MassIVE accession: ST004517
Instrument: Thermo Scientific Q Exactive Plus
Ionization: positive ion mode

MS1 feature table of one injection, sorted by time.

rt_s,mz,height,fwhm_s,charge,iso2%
719,668.883,6.9e5,6,-,-
719,676.587,6.1e5,7,-,-
719,712.415,5.2e5,8,-,-
720,443.300,1.2e6,17,-,-
720,440.285,9.3e5,5,-,-
720,638.370,5.1e5,9,-,-
720,423.274,5.0e5,23,-,-
721,260.258,1.2e6,4,-,-
722,338.217,1.9e6,5,-,-
722,313.237,5.6e5,5,-,-
722,101.060,4.7e5,5,-,-
723,426.306,2.4e6,5,1,-
723,302.269,1.3e6,2,-,-
723,300.160,1.1e6,5,-,-
723,643.363,6.6e5,5,-,-
723,698.397,6.4e5,4,-,-
723,687.139,6.2e5,2,-,-
723,720.412,5.8e5,5,-,-
723,435.311,5.3e5,3,-,-
723,384.308,4.9e5,3,-,-
723,239.164,4.8e5,27,-,-
724,110.522,7.9e5,12,-,-
724,409.279,7.1e5,5,-,-
724,467.300,4.9e5,10,-,-
724,288.253,3.1e6,4,1,-
724,479.337,1.1e6,5,-,-
724,457.324,6.7e5,4,-,-
724,719.396,5.9e5,4,-,-
725,135.080,1.8e6,6,-,-
725,421.331,1.5e6,2,1,-
725,498.363,1.2e6,7,1,-
725,523.362,6.7e5,6,1,-
725,545.377,5.0e5,2,2,-
725,107.085,4.9e5,7,-,-
726,544.304,1.8e6,3,-,-
727,425.232,3.1e6,3,1,-
727,273.184,1.1e6,3,-,-
728,302.215,2.8e6,3,-,-
728,254.248,6.7e5,2,-,-
728,485.267,2.2e6,3,1,-
728,110.522,1.1e6,5,-,-
728,410.274,5.3e5,5,1,-
728,585.288,4.8e5,6,2,-
728,629.313,4.8e5,6,-,-
729,469.316,5.7e5,30,1,-
730,300.290,8.3e5,2,-,-
731,484.363,9.6e5,3,-,-
731,431.315,8.5e5,3,-,-
731,229.144,5.7e5,5,-,-
731,211.133,5.7e5,3,-,-
731,409.295,4.8e5,3,-,-
732,332.316,2.4e6,3,1,-
732,357.279,1.1e6,3,-,-
732,417.336,8.1e5,6,-,-
732,461.144,5.8e5,2,-,-
733,373.274,2.0e6,4,1,-
733,453.357,1.6e6,3,-,-
733,435.347,5.2e5,3,-,-
734,287.091,1.5e6,3,-,-
734,426.321,1.4e6,4,-,-
734,355.263,8.9e5,4,-,-
735,200.237,1.9e6,6,1,-
735,706.391,4.7e5,4,-,-
735,684.126,5.4e5,3,-,-
735,706.138,5.0e5,4,-,-
736,256.263,1.9e6,3,-,-
736,418.212,8.6e5,3,-,-
736,673.119,6.4e5,6,-,-
736,662.364,5.6e5,4,-,-
736,662.113,5.3e5,3,-,-
736,389.268,4.8e5,5,-,-
737,424.290,6.9e5,5,-,-
737,803.428,6.9e5,4,-,-
737,817.770,5.3e5,3,3,-
738,744.393,1.0e6,4,3,-
738,759.068,9.6e5,3,3,-
738,409.162,9.4e5,3,-,-
738,773.743,7.5e5,4,3,-
738,105.070,7.3e5,4,-,-
738,788.418,6.2e5,5,3,-
738,121.065,5.9e5,4,-,-
738,223.169,5.6e5,79,-,-
739,172.170,1.6e6,3,-,-
739,715.042,1.2e6,3,3,-
739,729.718,8.6e5,3,3,-
739,383.331,7.0e5,3,-,-
739,258.279,7.0e5,5,-,-
739,401.342,6.9e5,3,-,-
739,778.738,5.6e5,5,-,-
739,399.325,2.2e6,3,1,-
739,244.263,1.7e6,4,-,-
739,700.367,1.4e6,4,3,-
739,671.016,1.3e6,3,3,-
739,685.692,1.2e6,3,3,-
739,332.316,1.2e6,3,-,-
739,302.269,9.7e5,3,-,-
739,304.284,9.0e5,3,-,-
739,719.702,7.2e5,3,3,-
739,734.712,7.1e5,3,-,-
739,435.347,6.7e5,3,-,-
739,953.983,6.1e5,3,-,-
739,480.353,5.8e5,4,-,-
739,749.053,5.4e5,4,3,-
740,541.393,1.4e6,7,1,-
740,656.340,1.2e6,4,3,-
740,641.665,9.6e5,3,3,-
740,931.970,9.1e5,3,-,-
740,572.400,9.0e5,7,1,39
740,909.455,7.9e5,4,2,-
740,690.351,7.9e5,4,3,-
740,530.370,6.1e5,6,-,-
740,464.332,5.7e5,4,2,-
740,486.344,5.6e5,6,2,-
740,442.318,5.4e5,6,-,-
740,705.026,5.3e5,4,3,-
740,552.383,4.7e5,3,-,-
740,420.306,4.7e5,3,-,-
740,508.357,4.7e5,4,2,-
741,453.305,1.3e6,7,1,-
741,887.442,1.1e6,3,2,-
741,865.429,1.1e6,3,2,-
741,675.676,7.6e5,4,3,-
741,612.315,7.4e5,6,3,-
741,661.000,7.4e5,3,3,-
741,626.990,7.1e5,3,3,-
741,563.375,5.7e5,6,-,-
741,193.049,5.0e5,6,-,-
742,799.389,2.0e6,4,2,-
742,821.403,1.6e6,3,2,-
742,843.415,1.5e6,3,2,-
742,534.344,7.9e5,3,-,-
742,597.639,7.8e5,3,-,-
742,616.974,7.6e5,3,-,-
742,894.431,6.1e5,4,-,-
742,631.650,5.7e5,3,-,-
742,425.290,5.3e5,22,-,-
742,481.298,5.0e5,12,-,-
743,733.350,2.9e6,4,2,-
743,755.363,2.4e6,3,2,-
743,777.376,2.4e6,3,2,-
743,619.346,2.0e6,4,1,-
743,651.283,1.9e6,4,-,-
743,180.101,1.3e6,4,-,-
743,346.659,1.3e6,4,2,-
743,828.392,9.8e5,4,2,-
743,872.419,7.9e5,3,2,-
743,850.405,7.7e5,3,2,-
743,214.253,6.7e5,7,-,-
743,602.299,5.9e5,5,3,-
743,299.186,5.5e5,4,-,-
743,746.850,5.5e5,3,-,-
743,484.311,5.2e5,9,-,-
743,595.144,3.9e6,3,1,-
743,711.337,3.5e6,3,2,-
743,689.324,3.3e6,4,2,-
743,612.170,2.4e6,2,1,-
743,784.366,1.1e6,3,2,-
743,577.133,1.1e6,3,-,-
743,806.379,9.4e5,4,2,-
743,495.331,7.7e5,28,1,-
743,694.311,6.6e5,3,2,-
743,680.811,6.1e5,3,-,-
743,702.824,6.1e5,4,-,-
743,650.286,5.4e5,3,-,-
744,645.298,3.1e6,3,2,-
744,667.311,3.1e6,4,2,-
744,718.326,1.5e6,3,2,-
744,382.243,1.2e6,6,1,-
744,696.314,1.2e6,4,2,-
744,762.353,1.2e6,4,2,-
744,149.023,1.1e6,5,-,-
744,740.340,1.1e6,3,2,-
744,658.797,6.8e5,4,-,-
744,593.332,6.5e5,4,1,-
744,498.327,6.1e5,5,-,-
744,606.258,5.8e5,3,-,-
745,470.383,2.4e6,5,1,-
745,417.336,2.3e6,5,1,-
745,623.285,2.0e6,4,2,-
745,674.301,1.2e6,4,2,-
745,652.287,1.0e6,6,2,-
745,251.128,9.4e5,3,-,-
745,1096.458,7.5e5,3,-,-
745,381.315,6.2e5,6,-,-
745,513.342,4.9e5,17,-,-
745,614.772,4.8e5,4,2,-
746,639.170,1.4e6,3,-,-
746,656.196,1.3e6,3,-,-
746,964.380,1.2e6,3,1,-
746,579.259,1.1e6,2,2,-
746,601.272,1.1e6,4,2,-
746,1008.406,1.1e6,3,-,-
746,1052.432,9.1e5,3,1,-
746,744.249,7.8e5,3,-,-
746,630.275,7.3e5,3,2,-
746,749.204,5.4e5,2,-,-
746,700.223,4.6e5,3,-,-
747,832.301,1.6e6,3,1,-
747,876.327,1.6e6,3,1,-
747,788.275,1.3e6,4,1,-
